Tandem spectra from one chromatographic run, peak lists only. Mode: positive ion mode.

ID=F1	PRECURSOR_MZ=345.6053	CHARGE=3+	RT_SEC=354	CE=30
122.082   29
123.117   48
140.143   15
193.139   16
202.108   27
298.311   100
302.196   20
311.294   18
328.321   20
368.353   22

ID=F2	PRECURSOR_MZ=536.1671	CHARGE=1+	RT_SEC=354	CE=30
114.074   14
149.045   18
167.056   25
281.052   18
299.063   100
300.063   18
344.977   20
359.030   14
367.994   12
415.038   15

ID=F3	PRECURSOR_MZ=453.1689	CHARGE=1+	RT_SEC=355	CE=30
84.903   60
127.875   59
187.037   100
230.259   56
409.159   54

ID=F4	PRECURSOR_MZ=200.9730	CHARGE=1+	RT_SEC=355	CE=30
52.476   89
54.499   100
60.481   79
62.043   92
70.461   82
109.225   80
142.997   80

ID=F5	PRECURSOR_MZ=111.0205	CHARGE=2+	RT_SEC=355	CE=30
79.498   33
87.004   53
88.004   49
88.503   100
89.507   28
91.006   38
98.512   34
99.513   58
100.011   73
111.021   38

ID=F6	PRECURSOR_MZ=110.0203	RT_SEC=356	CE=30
42.034   27
68.994   4
77.999   37
87.004   100
88.004   33
96.010   4
97.010   9
98.014   4
100.011   5
110.020   31

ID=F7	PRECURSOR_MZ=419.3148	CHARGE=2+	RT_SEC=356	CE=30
123.117   54
149.792   14
159.064   14
184.134   17
202.109   37
216.125   70
283.265   42
312.257   13
340.322   100
416.228   22

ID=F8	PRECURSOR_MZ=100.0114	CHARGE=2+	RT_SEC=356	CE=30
50.238   4
52.879   3
55.285   3
59.061   100
60.045   9
60.567   3
133.842   3

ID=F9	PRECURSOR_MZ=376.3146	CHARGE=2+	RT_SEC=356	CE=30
85.065   24
123.117   44
184.134   25
202.108   76
302.196   24
311.294   76
326.270   56
341.246   21
368.354   100
369.359   24

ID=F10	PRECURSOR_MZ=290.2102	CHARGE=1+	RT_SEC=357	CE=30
71.957   16
80.050   37
88.076   30
106.087   49
108.943   16
290.213   100

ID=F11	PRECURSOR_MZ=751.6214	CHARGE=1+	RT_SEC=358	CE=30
123.117   6
184.170   19
202.108   10
302.198   12
311.297   8
368.353   100
369.357   14
394.370   7
651.532   9
751.630   12

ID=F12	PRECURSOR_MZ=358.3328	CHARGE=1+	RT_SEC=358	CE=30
57.070   3
73.029   6
88.076   7
134.081   3
286.312   15
310.844   3
312.327   27
313.327   4
358.330   100

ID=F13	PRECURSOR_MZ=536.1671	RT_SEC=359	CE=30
114.074   14
149.045   19
167.056   27
190.072   13
281.052   18
299.063   100
300.063   17
344.978   18
359.030   14
415.038   14

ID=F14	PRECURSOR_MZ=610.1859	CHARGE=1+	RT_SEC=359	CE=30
73.047   54
91.058   35
114.074   20
149.046   21
221.085   28
239.097   46
285.011   71
299.061   39
355.071   100
418.996   21

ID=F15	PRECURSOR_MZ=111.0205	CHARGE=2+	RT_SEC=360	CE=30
79.498   30
87.004   54
88.005   50
88.503   100
89.507   28
91.006   39
98.512   38
99.513   67
100.011   86
111.021   48

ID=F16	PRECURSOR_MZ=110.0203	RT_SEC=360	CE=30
42.034   31
77.999   40
87.004   100
88.004   35
89.008   5
96.010   4
97.010   7
98.014   5
99.013   4
110.020   30

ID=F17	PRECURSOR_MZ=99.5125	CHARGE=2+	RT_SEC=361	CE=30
55.158   3
59.061   100
60.045   11
64.759   3
101.071   16

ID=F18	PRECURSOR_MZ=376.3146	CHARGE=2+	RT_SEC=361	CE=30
81.070   13
102.092   100
123.117   52
302.197   43
303.203   7
311.295   47
312.300   9
368.353   82
369.357   20
568.460   15

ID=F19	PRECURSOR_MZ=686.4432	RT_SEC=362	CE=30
73.047   4
187.112   20
188.116   5
264.269   3
265.273   3
282.280   7
283.284   6
359.029   3
361.028   4
686.441   100

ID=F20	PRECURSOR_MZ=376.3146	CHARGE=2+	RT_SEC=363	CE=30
81.070   12
102.092   100
123.117   44
302.198   33
303.201   10
311.295   39
312.299   12
368.354   66
369.356   27
568.461   11

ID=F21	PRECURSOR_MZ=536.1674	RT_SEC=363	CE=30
73.047   19
149.045   29
167.055   28
281.052   31
282.281   12
299.063   100
300.063   20
344.977   25
359.031   12
415.038   14

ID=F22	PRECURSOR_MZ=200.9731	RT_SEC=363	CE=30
47.071   79
62.060   100
72.053   79
145.940   86
161.143   76
167.148   81

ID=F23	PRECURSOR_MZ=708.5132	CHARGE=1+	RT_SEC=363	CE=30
368.353   2
439.204   15
495.267   100
496.270   18
551.330   59
551.440   2
552.335   13
607.393   17
608.396   4

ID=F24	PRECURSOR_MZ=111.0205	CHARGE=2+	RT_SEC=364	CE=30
79.498   26
87.004   66
88.004   53
88.503   100
89.507   34
91.006   43
98.512   45
99.513   77
100.011   99
111.021   66

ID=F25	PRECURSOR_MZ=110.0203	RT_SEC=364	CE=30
42.034   30
77.999   42
87.004   100
88.004   38
89.008   5
97.010   9
98.014   8
99.014   6
100.012   6
110.020   35

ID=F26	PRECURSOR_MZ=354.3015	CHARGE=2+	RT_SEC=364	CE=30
81.070   20
103.076   73
123.117   65
258.171   100
285.011   17
308.902   22
311.294   83
368.354   80
369.356   24
397.308   24

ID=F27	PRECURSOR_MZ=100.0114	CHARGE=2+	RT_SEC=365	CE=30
46.647   3
54.775   3
59.061   100
60.045   7
78.750   3
80.071   3
83.013   3
83.086   4
111.200   3
196.021   3

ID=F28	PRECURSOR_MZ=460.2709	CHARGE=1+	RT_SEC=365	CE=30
119.086   100
120.089   8
135.082   46
234.969   9
289.241   8
366.746   8
447.011   8

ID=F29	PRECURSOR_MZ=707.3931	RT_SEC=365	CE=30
184.074   5
337.179   4
368.355   3
439.205   7
495.267   49
496.269   1
551.330   32
607.395   10
663.456   1
707.393   100

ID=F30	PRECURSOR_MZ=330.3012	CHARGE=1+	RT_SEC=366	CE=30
57.070   28
71.086   30
74.060   71
85.101   17
88.076   10
102.055   14
120.066   100
243.175   7
284.295   20
330.297   96

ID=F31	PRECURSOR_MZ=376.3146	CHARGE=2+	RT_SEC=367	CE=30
81.070   13
102.092   100
123.117   66
302.197   38
311.296   35
312.299   14
368.355   77
369.357   19
394.372   10
568.462   18

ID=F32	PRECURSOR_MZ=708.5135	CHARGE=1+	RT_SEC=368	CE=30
439.205   14
440.206   3
495.267   100
496.271   16
551.330   60
552.336   14
607.393   18
608.393   5

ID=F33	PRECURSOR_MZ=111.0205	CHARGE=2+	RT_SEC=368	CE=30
77.999   29
87.004   70
88.004   51
88.503   100
89.507   46
91.006   44
98.512   56
99.512   80
100.011   85
111.021   72

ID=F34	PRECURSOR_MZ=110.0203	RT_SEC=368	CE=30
42.034   30
77.999   39
86.007   5
87.004   100
88.004   28
89.008   6
97.010   6
98.014   7
100.011   5
110.020   33

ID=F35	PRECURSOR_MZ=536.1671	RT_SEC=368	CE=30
73.047   14
149.045   29
167.056   34
239.095   12
281.051   24
282.280   20
299.063   100
300.064   17
344.979   26
415.039   15

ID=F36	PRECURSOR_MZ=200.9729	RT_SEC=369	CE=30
54.458   91
63.680   82
66.648   82
70.860   89
127.509   87
156.621   87
157.495   90
171.624   100

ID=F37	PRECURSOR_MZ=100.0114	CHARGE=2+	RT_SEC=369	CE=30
47.453   3
59.061   100
59.217   3
60.045   9
62.308   3
83.086   6
116.565   3
127.943   3
148.766   4
189.824   3

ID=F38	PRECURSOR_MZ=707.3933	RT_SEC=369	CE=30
184.074   5
337.179   3
439.204   8
495.267   56
551.330   38
607.396   10
707.393   100

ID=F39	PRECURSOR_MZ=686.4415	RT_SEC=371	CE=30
73.047   2
187.112   11
188.116   3
264.269   2
269.191   2
282.281   4
283.283   3
359.031   2
361.028   3
686.441   100

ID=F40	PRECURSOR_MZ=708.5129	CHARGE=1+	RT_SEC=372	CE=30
439.205   15
440.208   3
495.267   100
496.271   18
551.330   63
552.333   14
607.393   17
608.396   4

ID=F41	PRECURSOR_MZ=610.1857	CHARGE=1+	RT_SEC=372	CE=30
73.047   49
91.058   30
167.057   20
221.084   30
239.096   36
285.011   61
299.063   44
355.071   100
356.073   18
400.985   17

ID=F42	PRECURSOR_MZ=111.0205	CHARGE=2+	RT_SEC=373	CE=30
77.999   37
87.004   99
88.004   57
88.503   88
89.507   74
91.006   47
98.512   85
99.512   92
100.011   86
111.021   100

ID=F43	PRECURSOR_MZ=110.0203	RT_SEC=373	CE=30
42.034   29
77.999   45
87.004   100
88.005   23
89.009   6
96.010   5
97.010   6
98.014   7
99.014   4
110.020   35

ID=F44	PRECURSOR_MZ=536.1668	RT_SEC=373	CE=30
73.047   16
149.045   37
167.056   27
281.052   31
282.280   16
299.063   100
300.063   17
344.977   25
359.029   18
415.037   15

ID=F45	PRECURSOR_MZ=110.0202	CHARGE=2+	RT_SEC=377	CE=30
77.999   12
87.004   29
89.507   37
98.014   5
98.512   34
99.512   8
110.020   100
113.964   10
131.975   5
154.991   13

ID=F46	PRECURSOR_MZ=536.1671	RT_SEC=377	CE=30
73.047   16
149.045   36
167.056   29
281.052   27
282.280   18
299.063   100
300.064   18
344.978   28
359.031   16
415.038   14

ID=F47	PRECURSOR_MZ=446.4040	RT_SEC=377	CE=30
88.076   20
102.091   6
270.280   100
271.284   11
446.403   74

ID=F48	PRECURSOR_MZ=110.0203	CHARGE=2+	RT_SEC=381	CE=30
77.999   44
86.506   10
87.004   100
88.005   9
89.507   53
98.512   66
99.513   11
110.020   43
113.964   26
131.975   11

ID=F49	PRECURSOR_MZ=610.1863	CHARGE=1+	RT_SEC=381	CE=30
73.047   52
91.058   32
114.073   18
149.045   18
221.085   28
239.096   34
285.011   80
299.063   45
355.072   100
418.997   22

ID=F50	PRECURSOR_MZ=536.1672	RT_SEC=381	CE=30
73.047   18
149.046   32
167.056   24
281.052   31
282.280   20
299.063   100
300.063   18
344.979   23
359.028   12
415.039   16

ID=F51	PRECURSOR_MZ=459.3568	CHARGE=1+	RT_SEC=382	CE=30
51.041   4
135.169   1
136.884   1
347.263   1
441.790   1
459.357   100

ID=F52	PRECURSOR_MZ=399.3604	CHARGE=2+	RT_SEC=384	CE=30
86.097   2
184.074   25
264.269   12
265.273   3
296.296   100
297.299   13

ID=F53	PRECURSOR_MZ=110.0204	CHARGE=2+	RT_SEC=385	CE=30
77.999   45
86.506   8
87.004   100
89.507   53
98.512   63
99.513   7
110.020   41
113.964   27
131.975   12
154.991   6

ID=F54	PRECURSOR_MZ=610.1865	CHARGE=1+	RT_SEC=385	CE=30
73.047   53
91.057   29
149.046   18
221.085   32
239.096   41
285.011   76
299.063   46
355.072   100
356.071   21
418.995   21

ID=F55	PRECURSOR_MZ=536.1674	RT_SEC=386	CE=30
73.047   13
91.058   13
149.045   30
167.056   27
281.052   25
282.280   24
299.063   100
300.063   17
344.977   26
415.038   15

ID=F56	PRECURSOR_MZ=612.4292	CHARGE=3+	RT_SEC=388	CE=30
239.096   13
264.269   15
285.011   22
287.009   21
299.064   29
300.063   13
355.072   57
356.072   43
357.069   100
358.070   16

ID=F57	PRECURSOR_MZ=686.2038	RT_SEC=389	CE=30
73.047   92
187.113   100
225.044   37
264.269   47
282.281   88
283.283   64
300.290   39
359.030   95
360.030   85
361.028   59

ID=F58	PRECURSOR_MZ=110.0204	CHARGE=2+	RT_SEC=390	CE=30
77.999   44
86.506   6
87.004   100
89.507   65
98.512   77
99.014   7
110.020   74
113.964   29
131.975   13
154.991   11

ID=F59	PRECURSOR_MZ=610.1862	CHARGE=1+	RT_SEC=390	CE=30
73.047   56
91.058   30
149.045   23
221.085   30
239.096   49
285.011   80
299.063   46
355.071   100
356.072   21
418.996   21

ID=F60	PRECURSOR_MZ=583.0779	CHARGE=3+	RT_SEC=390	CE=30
177.114   100
272.296   37
334.202   30
428.693   36
710.502   31

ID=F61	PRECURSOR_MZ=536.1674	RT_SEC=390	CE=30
114.074   12
149.045   21
167.056   30
281.052   21
282.280   21
299.063   100
300.063   18
344.978   22
359.030   15
415.038   15

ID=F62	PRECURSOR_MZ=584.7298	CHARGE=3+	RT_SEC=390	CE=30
155.273   41
177.113   100
377.221   60
648.378   41
709.394   37
789.448   40
922.535   42
925.646   53
1009.585   37
1053.586   43

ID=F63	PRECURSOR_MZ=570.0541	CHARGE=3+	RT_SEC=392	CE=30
177.112   100
212.664   19
221.139   32
279.894   21
377.213   32
833.477   38
965.546   30

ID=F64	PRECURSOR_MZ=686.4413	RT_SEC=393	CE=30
73.047   1
91.058   2
114.074   1
187.112   2
282.280   3
283.284   2
359.030   2
360.030   2
361.027   3
686.441   100

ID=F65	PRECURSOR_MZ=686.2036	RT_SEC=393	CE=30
73.047   100
91.058   48
149.045   46
187.112   96
225.043   46
282.280   86
283.284   73
359.030   100
360.031   89
361.028   87

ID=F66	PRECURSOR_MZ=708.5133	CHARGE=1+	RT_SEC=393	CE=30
439.205   15
440.209   3
495.267   100
496.271   20
551.330   61
552.334   13
607.394   17
608.395   5

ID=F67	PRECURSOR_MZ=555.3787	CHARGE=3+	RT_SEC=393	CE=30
177.113   28
282.280   100
283.285   12
300.289   10
368.352   13
536.510   9
613.343   10
657.367   12
877.510   12
1141.667   11

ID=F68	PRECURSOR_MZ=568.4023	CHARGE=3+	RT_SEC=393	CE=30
177.113   100
298.312   51
506.939   22
550.553   29
551.565   24
739.083   24

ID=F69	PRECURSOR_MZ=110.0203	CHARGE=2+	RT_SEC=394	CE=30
77.999   50
87.004   100
87.506   5
89.507   58
98.512   70
99.014   6
110.020   54
113.964   30
131.975   13
154.991   9

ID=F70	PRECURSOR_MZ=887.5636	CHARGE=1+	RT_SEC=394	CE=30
531.241   16
547.235   53
548.239   100
549.245   45
580.265   18
591.262   29
606.251   11
607.255   56
608.260   86
609.267   53

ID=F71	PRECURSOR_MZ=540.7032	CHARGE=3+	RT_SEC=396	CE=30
177.113   100
256.265   52
301.064   34
311.296   48
333.192   37
522.527   43
613.352   32
657.375   31
701.398   35
921.532   29

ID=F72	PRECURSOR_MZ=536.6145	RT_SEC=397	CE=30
73.047   5
149.045   10
167.056   9
281.052   9
282.280   16
299.063   31
300.063   8
344.978   8
415.039   5
536.614   100

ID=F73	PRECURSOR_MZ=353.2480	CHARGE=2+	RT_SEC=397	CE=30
81.070   27
83.086   22
85.101   25
95.086   40
103.076   42
311.170   49
329.178   100
330.182   21
347.188   20
385.206   38

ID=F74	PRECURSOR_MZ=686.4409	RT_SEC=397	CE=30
73.047   2
91.058   1
114.073   1
187.112   2
282.280   3
283.283   2
359.029   2
360.030   2
361.028   3
686.440   100

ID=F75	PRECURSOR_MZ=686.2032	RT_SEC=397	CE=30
73.047   83
91.058   51
187.112   50
225.044   53
239.095   37
282.281   66
283.284   50
359.029   100
360.030   77
361.026   73

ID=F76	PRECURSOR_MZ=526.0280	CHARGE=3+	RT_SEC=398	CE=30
164.591   33
177.113   100
377.216   30
377.881   25
508.509   27
613.348   23
657.369   32
658.376   22
881.622   29
921.519   22

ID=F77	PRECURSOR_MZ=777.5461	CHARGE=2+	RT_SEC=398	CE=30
177.113   73
184.074   100
385.186   23
548.051   22
557.131   20
573.490   25
595.471   60
758.506   21
880.380   23
1010.755   24

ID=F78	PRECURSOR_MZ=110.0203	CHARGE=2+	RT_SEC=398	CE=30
77.999   48
86.506   5
87.004   100
89.507   59
98.512   71
99.014   5
110.020   52
113.964   31
131.975   13
154.991   8

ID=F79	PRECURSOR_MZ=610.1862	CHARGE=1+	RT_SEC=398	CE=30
73.047   45
91.058   27
149.046   19
167.056   17
221.085   30
239.095   42
285.011   72
299.063   45
355.071   100
356.072   18

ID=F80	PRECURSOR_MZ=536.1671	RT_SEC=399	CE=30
149.045   21
167.056   30
190.072   12
281.052   22
282.280   22
299.063   100
300.063   18
344.978   22
359.030   13
415.038   16

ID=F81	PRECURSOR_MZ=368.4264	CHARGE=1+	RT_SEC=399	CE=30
57.070   1
60.045   1
71.086   1
81.071   1
85.102   1
200.238   1
332.866   1
368.429   100

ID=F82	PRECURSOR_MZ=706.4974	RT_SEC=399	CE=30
89.060   4
184.074   14
439.205   16
495.268   100
496.271   19
551.331   59
551.438   3
552.332   12
607.395   13
608.391   3

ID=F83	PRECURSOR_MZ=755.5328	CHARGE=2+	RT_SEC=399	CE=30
177.113   5
184.052   2
184.074   100

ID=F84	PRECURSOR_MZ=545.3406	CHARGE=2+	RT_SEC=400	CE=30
121.102   9
261.223   5
331.141   5
332.156   10
333.152   100
334.156   19
335.259   5
375.163   4
805.021   6
805.526   5

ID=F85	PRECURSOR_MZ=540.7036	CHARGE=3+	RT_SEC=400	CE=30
177.113   100
207.790   26
256.265   74
283.263   28
311.298   29
442.856   26
522.532   67
745.418   34

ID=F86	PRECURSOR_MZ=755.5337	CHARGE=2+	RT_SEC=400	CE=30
184.074   100
185.078   4

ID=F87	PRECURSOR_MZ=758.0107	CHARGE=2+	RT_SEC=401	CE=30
184.074   100
185.077   11
299.063   3
359.028   3
965.553   3
1053.604   3
1097.637   3
1189.809   3
1233.825   3
1277.860   3

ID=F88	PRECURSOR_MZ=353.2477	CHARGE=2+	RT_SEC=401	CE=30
81.070   21
83.086   20
85.101   27
95.086   33
103.076   18
109.102   15
311.168   52
329.179   100
347.190   15
385.205   38

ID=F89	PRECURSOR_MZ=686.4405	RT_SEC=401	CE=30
73.047   2
91.058   2
187.112   1
239.096   1
282.280   2
283.284   2
359.029   2
360.030   2
361.027   3
686.440   100

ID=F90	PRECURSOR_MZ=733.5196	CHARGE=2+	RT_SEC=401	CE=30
155.099   6
163.897   6
175.099   6
177.113   40
184.074   100
185.078   6
221.139   7
548.901   6
715.605   67
716.605   16

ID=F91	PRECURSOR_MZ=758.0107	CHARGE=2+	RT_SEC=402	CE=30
177.113   3
184.074   100
185.078   8
299.063   4
1009.579   3
1053.605   2
1097.634   3
1189.800   3
1233.820   3
1277.847   2

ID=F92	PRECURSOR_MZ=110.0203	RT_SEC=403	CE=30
42.034   28
68.993   4
77.999   55
86.007   4
87.004   100
88.004   4
90.009   4
98.014   3
99.014   5
110.020   35

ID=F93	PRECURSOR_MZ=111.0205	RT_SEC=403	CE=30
42.034   30
68.993   3
77.999   49
87.004   100
88.004   12
89.002   3
90.008   6
96.010   3
99.014   8
111.021   7

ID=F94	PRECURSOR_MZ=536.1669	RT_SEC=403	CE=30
73.047   14
91.057   14
149.045   31
167.056   29
281.052   30
282.280   21
299.063   100
300.064   20
344.978   26
415.039   17

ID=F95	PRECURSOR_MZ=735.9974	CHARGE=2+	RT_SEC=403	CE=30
177.113   77
184.074   97
921.528   82
1009.572   87
1053.603   100
1097.641   77
1145.776   86
1189.800   93
1233.826   95
1277.852   84

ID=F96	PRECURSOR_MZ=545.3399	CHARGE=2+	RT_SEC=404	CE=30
119.086   4
121.101   9
133.102   3
135.117   6
331.141   7
332.155   7
333.152   100
334.155   16
335.259   5
375.165   6

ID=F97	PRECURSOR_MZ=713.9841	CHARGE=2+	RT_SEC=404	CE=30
263.239   13
599.505   100
921.534   16
965.556   11
1009.586   16
1053.605   11
1101.754   14
1145.787   14
1189.803   12
1233.830   15

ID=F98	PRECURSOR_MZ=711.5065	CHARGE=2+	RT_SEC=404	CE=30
177.113   100
276.269   49
277.273   58
497.273   42
498.277   31
553.335   44
554.345   74
597.488   30
610.403   41
613.477   36

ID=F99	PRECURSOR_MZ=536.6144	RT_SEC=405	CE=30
73.047   4
149.045   9
167.056   7
281.052   7
282.280   12
299.063   29
300.063   7
344.977   7
359.031   4
536.614   100

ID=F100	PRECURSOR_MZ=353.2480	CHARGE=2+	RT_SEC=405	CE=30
81.070   25
85.101   28
95.086   34
103.076   19
109.102   20
311.168   51
329.179   100
330.183   14
347.191   16
385.204   39

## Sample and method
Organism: Acinetobacter johnsonii
Instrument: Thermo Orbitrap Exploris 120
Study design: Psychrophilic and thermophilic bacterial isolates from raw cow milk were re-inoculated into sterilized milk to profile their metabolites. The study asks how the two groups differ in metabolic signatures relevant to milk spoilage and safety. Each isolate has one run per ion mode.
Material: sterilized milk culture
Method: positive ion mode
Treatment: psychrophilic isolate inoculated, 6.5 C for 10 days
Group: psychrophile
Strain: isolate F22
Dataset: Community structure and metabolite profiles of psychrophiles and thermophiles in bovine raw milk from arid inland areas
